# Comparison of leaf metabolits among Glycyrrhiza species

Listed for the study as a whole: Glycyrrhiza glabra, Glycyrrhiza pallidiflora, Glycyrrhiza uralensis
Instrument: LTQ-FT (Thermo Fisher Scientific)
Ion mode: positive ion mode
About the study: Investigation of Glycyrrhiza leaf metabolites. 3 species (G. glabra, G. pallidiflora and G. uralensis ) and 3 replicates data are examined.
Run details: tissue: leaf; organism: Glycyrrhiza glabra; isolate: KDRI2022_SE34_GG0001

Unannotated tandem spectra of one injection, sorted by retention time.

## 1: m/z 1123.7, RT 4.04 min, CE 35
863.4 25
994.6 71
1037.7 38
1065.6 999
1066.7 31
1095.7 37
1105.7 234

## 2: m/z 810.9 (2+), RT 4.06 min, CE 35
308.2 35
666.1 257
680.1 865
681.0 83
722.5 155
723.1 99
727.8 84
736.4 999
737.0 830
787.9 171
788.5 152
792.9 48
793.6 131
801.7 67
994.4 59
1065.5 118
1066.5 57
1164.5 282
1165.6 145
1166.5 41
1221.6 134
1222.6 64

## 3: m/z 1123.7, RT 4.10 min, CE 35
863.4 28
994.6 71
1037.6 38
1065.6 999
1066.6 39
1095.6 32
1105.6 238

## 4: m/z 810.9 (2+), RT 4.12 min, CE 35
666.0 149
680.0 511
681.0 38
722.6 139
727.7 51
736.5 999
737.4 117
780.4 26
788.1 177
789.0 33
793.2 73
793.9 28
801.7 36
994.5 53
995.4 22
1065.5 82
1066.5 54
1164.5 160
1165.5 87
1166.6 22
1221.6 76
1222.6 34

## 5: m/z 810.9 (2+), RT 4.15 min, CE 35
308.2 23
456.2 21
666.0 139
680.1 539
680.9 33
722.4 81
723.0 66
727.7 51
736.6 999
737.4 64
788.1 170
793.2 76
794.0 25
801.8 28
994.5 46
995.6 22
1065.4 76
1066.5 40
1164.5 180
1165.5 93
1221.6 80
1222.6 47

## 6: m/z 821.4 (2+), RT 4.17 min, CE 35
478.3 209
668.3 389
669.0 299
677.1 345
682.5 780
690.8 181
702.1 155
724.9 169
733.6 250
739.0 351
795.6 159
799.1 273
804.2 667
812.8 999
1133.5 303
1134.6 198
1169.5 391
1170.5 206
1226.5 493
1227.6 218
1246.6 424
1247.7 181

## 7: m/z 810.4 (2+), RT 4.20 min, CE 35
308.2 21
665.8 92
666.5 63
679.8 293
680.5 258
722.6 111
727.7 51
728.5 21
736.6 999
737.5 84
788.1 182
789.0 35
793.3 102
801.6 33
994.5 43
995.5 22
1065.5 65
1066.4 36
1164.5 181
1165.6 83
1221.6 76
1222.6 38

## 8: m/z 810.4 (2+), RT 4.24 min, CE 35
308.2 23
538.3 21
657.6 23
666.0 164
671.2 29
680.0 527
722.6 157
727.8 57
736.6 999
780.3 27
788.1 180
793.2 91
994.4 56
1065.5 90
1066.5 35
1164.5 204
1165.5 86
1221.5 91
1222.7 36

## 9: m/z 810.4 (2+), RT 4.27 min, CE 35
308.2 23
666.0 159
680.0 565
722.6 166
727.4 29
728.0 43
736.5 999
788.0 204
792.8 37
793.5 68
994.4 54
1065.5 87
1066.5 33
1164.6 209
1165.6 95
1221.5 86
1222.5 37

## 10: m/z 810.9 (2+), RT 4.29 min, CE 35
308.2 38
456.3 36
666.1 224
671.2 35
679.8 504
680.5 379
722.7 233
727.7 61
736.4 999
737.0 743
788.1 318
788.9 46
793.2 148
794.0 63
801.6 67
994.5 63
1065.5 133
1066.6 52
1164.5 261
1165.6 122
1221.5 113
1222.6 92

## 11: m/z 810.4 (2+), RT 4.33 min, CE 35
308.3 22
538.3 21
666.0 139
680.0 507
722.5 138
727.7 54
736.5 999
780.4 26
787.9 122
788.5 69
793.2 87
794.0 22
801.6 25
994.5 35
1065.5 97
1066.5 36
1164.5 211
1165.6 76
1221.6 91
1222.6 33

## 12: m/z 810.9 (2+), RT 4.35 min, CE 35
308.2 28
665.9 103
666.5 60
679.8 422
680.5 203
722.4 89
723.1 89
727.8 56
736.6 999
737.4 89
787.9 118
788.5 124
792.9 51
793.6 78
801.7 37
994.5 50
1065.5 80
1066.4 60
1164.5 184
1165.5 111
1221.5 75
1222.6 48

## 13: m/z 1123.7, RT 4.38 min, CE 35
863.6 21
898.6 21
994.6 79
1037.6 42
1065.6 999
1066.6 38
1095.7 38
1105.7 243

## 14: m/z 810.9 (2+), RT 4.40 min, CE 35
456.3 22
666.1 127
666.9 22
680.1 478
680.9 60
722.7 136
723.4 21
727.6 40
736.6 999
737.4 78
788.1 193
788.9 23
793.1 78
794.0 36
801.7 24
994.4 43
1065.5 76
1066.5 45
1164.5 161
1165.6 77
1221.5 60
1222.6 44

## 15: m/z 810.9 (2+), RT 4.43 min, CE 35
308.2 56
439.2 30
666.1 250
671.4 31
680.1 923
681.0 83
722.6 206
727.7 111
736.4 999
737.0 757
787.9 189
788.5 153
793.2 85
793.9 96
801.7 61
994.5 106
1065.5 124
1066.6 72
1164.5 313
1165.5 156
1221.5 125
1222.6 58

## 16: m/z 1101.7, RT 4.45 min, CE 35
339.2 37
372.2 21
485.3 141
486.2 55
504.4 45
514.4 27
536.4 24
607.2 85
647.3 344
665.3 999
745.4 33
834.3 35
891.5 59
892.4 75
970.6 36
1043.3 168
1083.7 199

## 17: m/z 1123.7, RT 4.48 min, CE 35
863.4 25
994.6 77
1037.6 42
1065.6 999
1066.7 36
1095.6 37
1105.7 250

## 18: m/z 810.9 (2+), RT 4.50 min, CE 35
308.2 33
666.1 122
680.1 514
681.0 48
722.4 74
723.1 78
727.6 37
736.6 999
737.4 97
788.1 154
789.0 30
793.2 87
794.0 37
802.0 23
994.5 49
995.5 25
1065.4 65
1066.5 33
1164.5 173
1165.6 101
1221.6 66
1222.6 43

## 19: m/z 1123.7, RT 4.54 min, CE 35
863.5 22
994.6 76
1037.6 37
1065.6 999
1066.7 35
1095.7 38
1105.7 258

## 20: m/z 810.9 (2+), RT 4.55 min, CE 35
308.3 26
666.1 151
679.8 278
680.5 297
722.6 134
727.7 51
736.6 999
737.5 91
787.9 115
788.6 100
792.8 31
793.7 64
801.6 24
994.5 52
1065.5 71
1066.5 37
1164.5 174
1165.6 91
1221.6 88
1222.6 47

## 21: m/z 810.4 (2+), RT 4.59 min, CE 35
308.2 26
666.1 172
679.9 294
680.5 188
722.6 120
727.7 34
728.6 29
736.6 999
737.4 109
788.0 181
788.9 36
793.2 77
794.0 47
801.6 33
994.5 30
995.4 25
1065.5 81
1066.5 38
1164.5 177
1165.5 98
1221.6 64
1222.6 56

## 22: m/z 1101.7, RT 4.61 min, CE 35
339.4 27
391.5 39
485.3 200
486.3 71
504.3 36
514.3 29
598.3 48
607.2 108
632.2 47
637.3 27
647.2 227
665.3 999
873.7 28
891.8 63
892.6 31
970.5 38
988.4 26
1043.5 137
1083.6 238

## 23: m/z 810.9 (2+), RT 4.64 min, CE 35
308.2 25
456.3 20
665.9 80
666.5 94
679.8 300
680.5 268
722.6 129
727.7 52
736.6 999
737.5 74
788.1 177
793.0 45
793.6 69
801.6 33
994.4 38
1065.5 66
1066.5 32
1164.5 178
1165.6 90
1166.5 24
1221.5 82
1222.6 39

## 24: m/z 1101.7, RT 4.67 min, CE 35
339.2 28
391.3 28
485.3 113
486.3 117
504.2 43
607.3 96
632.4 22
647.3 257
665.3 999
745.6 24
873.7 24
891.2 30
892.5 56
970.7 34
988.4 34
1032.7 22
1043.4 182
1083.7 205

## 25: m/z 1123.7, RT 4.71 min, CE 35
863.5 22
994.6 73
1037.6 45
1065.6 999
1066.6 37
1095.7 34
1105.7 249

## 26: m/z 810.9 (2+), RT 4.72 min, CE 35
308.3 38
456.3 40
666.0 220
666.9 33
679.8 464
680.5 408
722.6 222
727.8 69
736.4 999
737.0 670
788.1 282
789.0 42
793.2 136
794.1 50
801.6 56
994.5 69
1065.5 119
1066.5 60
1164.5 274
1165.6 161
1221.6 111
1222.6 61

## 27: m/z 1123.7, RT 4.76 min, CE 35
863.4 22
994.6 77
1037.6 36
1065.6 999
1066.7 39
1095.6 35
1105.7 246

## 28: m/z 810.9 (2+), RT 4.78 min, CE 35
308.2 25
538.3 22
666.1 133
680.1 549
722.6 137
727.8 45
736.6 999
737.5 96
787.9 101
788.6 94
792.8 38
793.6 68
801.6 28
994.5 45
1065.5 79
1066.5 49
1136.5 22
1164.5 176
1165.6 79
1221.5 65
1222.6 46

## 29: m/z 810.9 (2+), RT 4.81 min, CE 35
665.9 155
666.6 141
679.9 630
680.5 380
722.7 231
727.6 54
728.5 42
736.3 999
737.0 740
788.2 355
792.8 52
793.6 151
802.1 44
994.5 65
995.5 43
1065.4 117
1066.5 71
1164.5 293
1165.6 165
1166.7 42
1221.5 129
1222.6 72

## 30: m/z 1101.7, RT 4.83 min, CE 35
339.2 63
391.3 50
485.2 168
486.3 109
504.3 42
536.3 40
598.5 27
607.2 128
619.4 39
647.3 241
665.3 999
730.1 27
745.4 36
833.7 31
859.6 26
891.2 54
892.3 99
970.5 55
988.6 34
1043.5 231
1083.1 34
1083.7 315

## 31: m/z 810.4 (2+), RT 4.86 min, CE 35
308.3 23
666.0 118
679.9 292
680.5 284
722.7 121
728.0 40
736.6 999
737.4 102
787.9 107
788.5 116
793.2 66
794.1 25
801.6 33
994.4 37
995.5 22
1065.5 73
1066.5 38
1164.5 172
1165.5 92
1166.6 20
1221.6 84
1222.6 45

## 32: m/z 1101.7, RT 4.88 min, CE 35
339.4 43
372.2 24
391.4 22
485.3 116
486.3 64
504.3 39
514.3 39
607.3 68
632.4 32
647.3 350
665.4 999
859.4 23
874.8 28
891.4 44
892.4 63
970.5 34
988.6 27
1043.3 171
1083.6 259

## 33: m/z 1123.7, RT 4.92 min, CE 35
863.5 25
994.6 82
1037.6 33
1065.6 999
1066.6 44
1095.7 37
1105.6 243

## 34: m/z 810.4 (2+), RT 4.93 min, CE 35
308.3 21
456.3 22
666.1 151
680.0 488
680.9 51
722.7 148
727.6 47
736.6 999
737.5 69
787.8 90
788.5 110
793.2 66
794.0 34
801.7 37
994.4 45
1065.5 76
1066.5 41
1164.5 175
1165.6 97
1221.6 82
1222.6 50

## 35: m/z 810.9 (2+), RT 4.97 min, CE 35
308.3 22
456.3 20
666.1 144
680.1 465
681.0 42
722.6 152
727.8 62
736.6 999
737.5 103
788.1 175
793.2 83
794.0 29
801.6 34
994.4 41
1065.5 72
1066.5 36
1164.5 180
1165.5 81
1166.5 21
1221.6 75
1222.7 35

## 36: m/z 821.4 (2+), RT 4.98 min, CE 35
478.4 251
648.4 233
668.6 696
677.1 527
682.3 910
683.0 391
690.8 274
724.9 227
734.0 240
739.1 510
747.4 268
798.9 254
804.6 688
812.4 630
813.2 999
1070.4 249
1133.6 504
1169.5 492
1226.6 589
1227.6 320
1246.5 539
1247.6 257

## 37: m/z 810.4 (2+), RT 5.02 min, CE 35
308.1 22
456.2 21
666.1 149
680.0 553
722.6 144
727.7 60
736.5 999
773.5 43
788.0 200
793.2 118
994.4 43
1065.5 88
1066.6 28
1164.5 204
1165.6 69
1221.6 80
1222.7 49

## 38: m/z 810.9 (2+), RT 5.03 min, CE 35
665.8 58
666.5 75
680.1 537
681.0 48
696.8 35
722.6 157
727.6 46
736.5 999
737.4 111
773.5 48
787.9 80
788.6 104
793.2 86
794.1 40
801.7 33
994.3 41
1065.5 71
1066.4 31
1164.6 180
1165.5 115
1221.6 64
1222.6 41

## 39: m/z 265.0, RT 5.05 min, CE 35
223.9 999
241.8 176

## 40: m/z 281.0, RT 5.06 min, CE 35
239.4 102
240.0 999
257.6 54
263.1 21

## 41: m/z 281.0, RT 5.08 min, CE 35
177.1 27
239.8 999
245.0 21
253.0 32
256.9 20
257.7 72
263.1 25

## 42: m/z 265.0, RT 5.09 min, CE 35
223.9 999
241.8 184

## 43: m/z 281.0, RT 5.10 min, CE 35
239.8 999
253.0 20
257.5 72
263.1 21

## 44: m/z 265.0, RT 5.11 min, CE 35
223.9 999
241.8 186

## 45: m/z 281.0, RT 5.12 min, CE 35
237.1 21
239.9 999
257.6 70

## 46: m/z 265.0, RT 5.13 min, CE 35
223.9 999
241.8 189

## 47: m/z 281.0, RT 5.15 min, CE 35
239.9 999
257.5 89

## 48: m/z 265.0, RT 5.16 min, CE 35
223.9 999
241.8 204

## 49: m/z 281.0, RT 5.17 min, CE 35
239.8 999
257.2 21
257.8 57
263.1 21

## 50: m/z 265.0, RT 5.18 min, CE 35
223.9 999
241.8 215

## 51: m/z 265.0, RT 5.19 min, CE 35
223.9 999
241.9 209

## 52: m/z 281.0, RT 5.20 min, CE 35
131.1 41
177.0 69
183.0 37
185.0 21
195.1 21
222.1 33
225.3 28
235.1 67
237.1 69
239.9 999
253.0 65
257.7 76
260.7 22
263.1 70
268.8 30

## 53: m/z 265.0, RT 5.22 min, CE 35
223.9 999
241.8 197

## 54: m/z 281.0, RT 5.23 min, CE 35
131.2 172
175.1 97
177.1 338
183.0 195
195.1 96
200.8 82
203.1 64
222.1 88
224.0 65
225.1 64
235.2 175
237.1 257
239.3 300
240.0 999
244.7 68
253.0 351
257.6 193
260.3 152
261.1 124
263.1 316
268.5 130
272.0 74

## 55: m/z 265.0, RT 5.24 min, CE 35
223.9 999
241.8 201

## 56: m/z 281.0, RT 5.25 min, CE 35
131.1 334
175.1 139
177.1 528
183.0 221
222.0 146
235.2 529
237.1 389
239.1 262
240.0 999
245.1 197
253.0 559
257.8 241
258.5 175
259.8 351
260.6 251
263.1 863
265.2 254
267.0 224
267.9 297
269.1 548
272.6 159
273.4 129

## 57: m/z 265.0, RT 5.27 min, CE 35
224.0 999
241.7 206

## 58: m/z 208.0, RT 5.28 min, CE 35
110.1 64
127.9 52
134.2 72
146.2 92
151.1 100
152.1 179
162.1 50
164.1 65
166.2 117
167.0 999
167.9 109
168.7 53
177.1 58
179.1 50
180.2 89
185.0 272
187.2 490
190.1 475
195.9 246
196.7 166
198.2 53
199.3 50

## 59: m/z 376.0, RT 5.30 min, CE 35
308.0 999

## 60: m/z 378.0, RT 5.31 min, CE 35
310.0 999

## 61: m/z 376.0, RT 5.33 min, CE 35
307.9 999

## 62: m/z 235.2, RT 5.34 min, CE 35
86.1 999

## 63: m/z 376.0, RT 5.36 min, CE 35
308.0 999
